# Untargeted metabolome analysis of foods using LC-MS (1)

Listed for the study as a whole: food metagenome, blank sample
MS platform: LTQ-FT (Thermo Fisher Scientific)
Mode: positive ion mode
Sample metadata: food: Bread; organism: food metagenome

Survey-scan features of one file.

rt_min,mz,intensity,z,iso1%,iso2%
84.11,313.237,1.2e5,1,20,-
84.61,494.324,1.2e6,1,27,5
84.97,506.324,2.3e5,1,28,5
84.97,482.324,1.4e5,1,27,4
85.47,454.293,6.5e6,1,24,4
85.47,970.624,1.2e6,1,52,17
85.47,355.284,4.1e5,1,22,-
85.47,499.327,3.4e5,1,29,7
85.47,534.365,2.8e5,1,30,5
85.47,517.338,1.6e5,-,-,-
85.52,907.580,1.4e6,1,48,15
85.63,973.628,2.7e6,1,51,16
85.87,1066.133,1.3e5,-,-,-
85.93,520.339,3.0e7,1,29,6
85.93,1039.676,1.3e7,1,59,19
85.98,1222.914,1.3e5,1,72,34
86.04,1066.640,1.6e5,2,78,-
86.16,480.310,1.6e5,1,27,-
86.16,999.647,1.1e5,1,51,-
86.65,1025.658,4.4e5,1,58,20
86.65,522.283,1.4e5,1,23,6
86.78,355.284,1.7e6,1,23,3
86.78,517.337,7.5e5,1,29,6
86.78,1050.695,4.0e5,1,64,19
86.78,499.327,3.3e5,1,30,6
86.78,1033.667,2.6e5,1,61,26
86.78,1055.651,1.9e5,1,57,22
86.78,548.379,1.6e5,1,31,-
86.78,337.274,1.5e5,1,25,-
86.84,534.364,1.8e6,1,31,7
86.84,539.319,2.1e5,1,28,5
86.94,506.324,1.5e6,1,28,5
86.98,1011.642,5.7e5,1,58,19
87.17,199.169,2.2e5,1,10,-
87.17,240.196,1.4e5,1,15,-
87.23,528.306,2.2e5,1,29,-
87.37,557.456,6.6e6,1,40,8
87.37,279.232,2.1e6,1,19,2
87.37,703.574,2.0e6,1,45,16
87.37,835.681,1.3e6,1,61,19
87.37,788.544,8.1e5,1,45,15
87.37,756.554,6.0e5,1,49,15
87.37,853.692,5.9e5,1,60,19
87.37,782.569,5.0e5,1,48,13
87.37,575.466,3.0e5,1,44,8
87.37,494.324,1.5e5,1,30,-
87.49,482.324,6.2e5,1,26,5
87.49,838.559,1.3e5,1,47,19
87.55,542.323,2.5e5,1,28,-
87.94,1001.659,6.4e5,1,52,18
87.94,750.201,1.1e5,-,-,-
87.99,1223.910,1.2e5,-,-,-
88.05,480.309,3.4e5,1,21,-
88.11,520.190,1.6e5,-,-,-
88.11,1067.648,1.2e5,-,-,-
88.17,999.646,7.1e5,1,53,-
88.17,1038.669,1.9e5,-,-,-
88.17,962.238,1.6e5,-,-,-
88.17,1029.406,1.5e5,-,-,-
88.17,517.716,1.5e5,-,-,-
88.17,1038.849,1.1e5,-,-,-
88.23,1040.359,2.9e5,-,-,-
88.23,1039.145,1.9e5,-,-,-
88.23,964.822,1.8e5,-,-,-
88.23,1044.674,1.6e5,-,-,-
88.23,614.739,1.6e5,-,-,-
88.23,519.210,1.6e5,-,-,-
88.23,207.944,1.5e5,-,-,-
88.23,560.318,1.3e5,-,-,-
88.23,675.750,1.3e5,-,-,-
88.23,520.541,1.1e5,-,-,-
88.23,563.835,1.1e5,-,-,-
88.30,1039.672,9.0e7,1,57,19
88.30,1040.092,3.4e5,-,-,-
88.30,1039.256,2.8e5,-,-,-
88.30,843.092,1.9e5,-,-,-
88.30,959.672,1.5e5,-,-,-
88.30,1066.641,1.4e5,1,73,-
88.30,1039.044,1.4e5,-,-,-
88.30,1038.946,1.2e5,-,-,-
88.30,610.564,1.1e5,-,-,-
88.30,520.163,1.1e5,-,-,-
88.36,520.340,7.3e7,1,29,6
88.36,1061.623,2.0e5,-,-,-
88.36,1041.071,1.8e5,-,-,-
88.36,1041.187,1.7e5,-,-,-
88.36,1041.296,1.5e5,-,-,-
88.42,1039.411,8.8e5,-,-,-
88.42,520.258,3.1e5,1,40,-
88.42,520.217,1.6e5,1,35,-
88.42,750.206,1.6e5,-,-,-
88.42,677.028,1.5e5,-,-,-
88.42,561.192,1.3e5,-,-,-
88.42,520.487,1.3e5,1,33,-
88.62,517.713,1.3e5,-,-,-
88.68,1222.910,1.7e5,-,-,-
88.87,1223.919,1.2e5,-,-,-
90.52,295.227,1.1e6,1,19,-
90.52,277.216,1.5e5,1,20,-
90.63,757.558,1.2e5,-,-,-
91.27,756.555,2.5e5,-,-,-
91.38,295.227,3.8e5,1,19,-
91.38,510.364,1.6e5,1,28,7
92.33,322.274,1.9e5,1,19,3
92.68,788.544,7.4e5,1,47,-
92.96,508.340,1.7e5,1,30,-
93.31,536.380,2.3e5,1,31,5
93.98,297.242,2.2e5,1,22,2
95.59,385.259,2.0e5,1,23,4
96.45,227.201,1.6e5,1,15,-
96.69,696.418,1.8e5,1,38,11
97.40,596.401,1.1e5,1,33,-
97.66,520.270,1.7e5,1,34,6
97.79,640.417,3.7e5,1,37,8
97.79,741.501,1.6e5,1,39,10
97.79,657.444,1.4e5,1,37,10
97.98,647.572,2.2e5,1,46,11
98.03,324.289,2.7e6,1,22,3
99.22,622.380,1.7e5,1,32,8
99.49,522.365,1.3e5,1,30,-
99.95,548.343,6.3e5,1,31,6
99.95,1026.650,4.4e5,1,60,20
99.95,562.359,1.8e5,1,34,8
99.95,553.300,1.3e5,1,30,-
99.95,1078.655,1.2e5,1,59,-
100.11,1048.633,3.5e5,1,60,-
100.17,654.433,2.0e5,1,39,-
100.23,775.535,1.5e5,1,46,13
100.29,522.364,5.8e5,1,27,-
100.29,527.320,2.9e5,1,26,-
100.29,694.497,2.8e5,1,49,15
100.29,487.327,2.1e5,1,29,-
100.29,536.380,1.3e5,1,30,-
100.36,496.340,5.8e6,1,27,5
100.36,703.575,1.8e6,1,44,12
100.36,782.570,6.5e5,1,48,14
100.36,649.559,2.4e5,1,46,-
100.36,663.455,1.9e5,1,48,-
100.36,574.318,1.8e5,1,29,-
100.36,756.557,1.5e5,1,54,-
100.36,520.341,1.4e5,1,27,-
100.36,680.481,1.4e5,1,50,12
100.36,1045.794,1.3e5,1,72,-
100.36,733.506,1.2e5,1,54,19
100.42,991.674,1.4e6,1,52,-
100.42,1198.911,1.3e5,-,-,-
100.49,441.300,2.3e5,1,30,-
100.62,1048.633,3.3e5,1,63,25
100.67,1026.650,1.3e6,1,57,19
100.67,548.343,9.0e5,1,31,6
100.67,531.317,4.9e5,1,30,5
100.67,1078.654,4.6e5,1,57,-
100.67,601.370,2.5e5,1,28,-
100.67,562.359,2.2e5,1,31,7
100.67,615.386,1.7e5,1,35,-
100.67,553.300,1.6e5,1,29,-
100.89,883.576,4.0e5,1,51,-
100.89,413.290,3.0e5,1,23,-
100.89,725.575,2.7e5,1,53,-
100.89,948.617,2.1e5,1,49,16
100.89,431.301,1.6e5,1,23,-
100.89,878.623,1.3e5,-,-,-
101.01,993.667,2.6e5,1,28,-
101.19,280.263,3.4e5,1,19,-
101.19,990.638,2.4e5,-,-,-
101.42,413.290,3.0e6,1,26,4
101.42,725.575,1.0e6,1,54,17
101.42,883.576,8.7e5,1,51,16
101.42,878.622,6.9e5,1,52,15
101.42,1037.862,3.5e5,1,72,35
101.42,975.628,2.9e5,1,61,-
101.42,448.327,2.4e5,1,26,-
101.42,453.283,1.8e5,1,26,-
101.42,760.615,1.2e5,1,44,-
101.42,1055.874,1.2e5,1,76,38
101.47,428.316,1.2e5,1,27,-
101.65,991.666,3.0e5,-,-,-
101.77,490.353,2.7e5,1,31,-
101.77,459.311,2.4e5,1,31,-
101.82,394.332,1.3e5,1,28,-
101.88,729.404,1.6e5,1,38,10
101.88,689.412,1.1e5,1,37,-
101.94,724.449,3.6e5,1,40,10
102.07,625.559,2.5e5,1,46,13
102.32,808.629,7.0e5,1,50,19
102.32,650.412,4.3e5,1,33,-
102.32,887.810,4.0e5,1,70,-
102.32,937.857,3.3e5,1,78,-
102.32,666.605,2.0e5,1,53,21
102.32,655.367,1.9e5,1,27,-
102.37,672.579,1.7e5,1,45,-
102.37,643.588,1.5e5,1,49,17
102.51,651.575,1.4e5,1,45,-
102.51,963.864,1.3e5,-,-,-
102.51,973.628,1.3e5,-,-,-
102.60,970.613,2.1e5,1,54,-
102.66,972.626,2.1e5,-,-,-
102.66,808.398,1.9e5,1,42,-
102.66,563.266,1.1e5,1,38,-
102.73,326.305,9.5e5,1,21,-
102.73,775.537,1.4e5,1,45,-
102.73,638.591,1.1e5,-,-,-
102.81,625.560,1.4e6,1,48,14
102.81,937.846,8.5e5,1,70,32
102.81,997.797,2.4e5,1,71,-
102.81,973.868,1.2e5,-,-,-
102.89,650.412,4.2e5,1,34,7
102.89,624.435,2.9e5,1,37,-
102.89,664.427,1.5e5,1,36,8
102.89,638.451,1.3e5,-,-,-
102.89,655.368,1.2e5,1,35,-
102.89,589.397,1.1e5,-,-,-
102.96,576.375,1.3e6,1,34,7
102.96,474.359,2.8e5,1,30,-
102.96,544.400,1.9e5,1,36,10
102.96,443.316,1.9e5,1,37,-
103.03,590.391,1.1e6,1,33,7
103.03,581.331,4.3e5,1,32,-
103.03,1139.677,3.1e5,1,64,-
103.03,1134.719,2.5e5,-,-,-
103.03,643.417,1.7e5,1,34,-
103.03,630.403,1.5e5,-,-,-
103.03,1054.685,1.5e5,1,64,25
103.03,604.406,1.2e5,1,33,-
103.03,597.306,1.1e5,-,-,-
103.16,686.594,1.2e5,1,45,-
103.22,828.584,1.4e5,1,53,23
103.28,651.576,3.4e5,1,47,19
103.28,963.864,2.2e5,1,73,34
103.39,550.396,2.5e5,1,32,-
103.39,564.412,2.2e5,1,40,8
103.39,555.352,1.7e5,1,30,-
103.44,990.640,4.2e5,1,55,22
103.50,1004.655,2.7e5,1,58,24
103.50,995.594,2.1e5,1,55,24
103.62,576.375,5.7e5,1,33,7
103.62,590.391,5.2e5,1,34,7
103.62,629.402,3.6e5,1,37,9
103.62,1134.719,2.6e5,1,62,-
103.62,1139.676,2.4e5,1,65,-
103.62,581.331,1.9e5,1,32,-
103.62,559.349,1.6e5,1,33,-
103.62,643.417,1.5e5,1,36,-
103.62,1054.685,1.2e5,1,55,19
103.98,550.396,3.1e5,1,29,-
103.98,564.411,2.5e5,1,35,8
103.98,555.352,1.8e5,1,31,-
104.14,828.584,1.7e5,1,52,-
104.14,833.540,1.5e5,1,47,14
104.14,842.602,1.4e5,1,51,-
104.19,696.539,1.8e5,1,44,-
104.19,753.609,1.2e5,1,57,-
104.19,682.525,1.2e5,1,47,-
104.25,512.341,2.1e5,1,31,6
104.32,979.600,4.5e5,1,55,17
104.32,516.426,3.9e5,1,34,-
104.32,485.384,1.1e5,-,-,-
104.38,988.661,7.9e5,1,57,21
104.45,777.552,4.0e5,1,50,14
104.45,759.542,1.7e5,1,49,13
104.52,615.499,9.1e5,1,44,10
104.63,974.643,9.4e5,1,57,20
104.74,939.638,7.2e5,1,59,18
104.74,441.322,7.0e5,1,28,5
104.74,934.684,3.9e5,1,56,16
104.74,481.315,1.6e5,1,23,-
104.74,476.359,1.3e5,1,27,-
104.79,753.609,2.9e5,1,52,20
104.79,1065.893,1.4e5,1,80,43
104.90,282.279,6.9e5,1,19,-
104.90,828.585,2.4e5,-,-,-
104.90,594.565,2.2e5,1,45,-
104.90,684.537,1.7e5,-,-,-
104.90,613.485,1.6e5,1,42,-
104.90,842.600,1.5e5,1,53,-
104.90,881.598,1.1e5,-,-,-
105.10,520.339,1.0e6,1,29,-
105.16,414.045,4.0e5,1,17,-
105.16,576.098,2.8e5,1,26,-
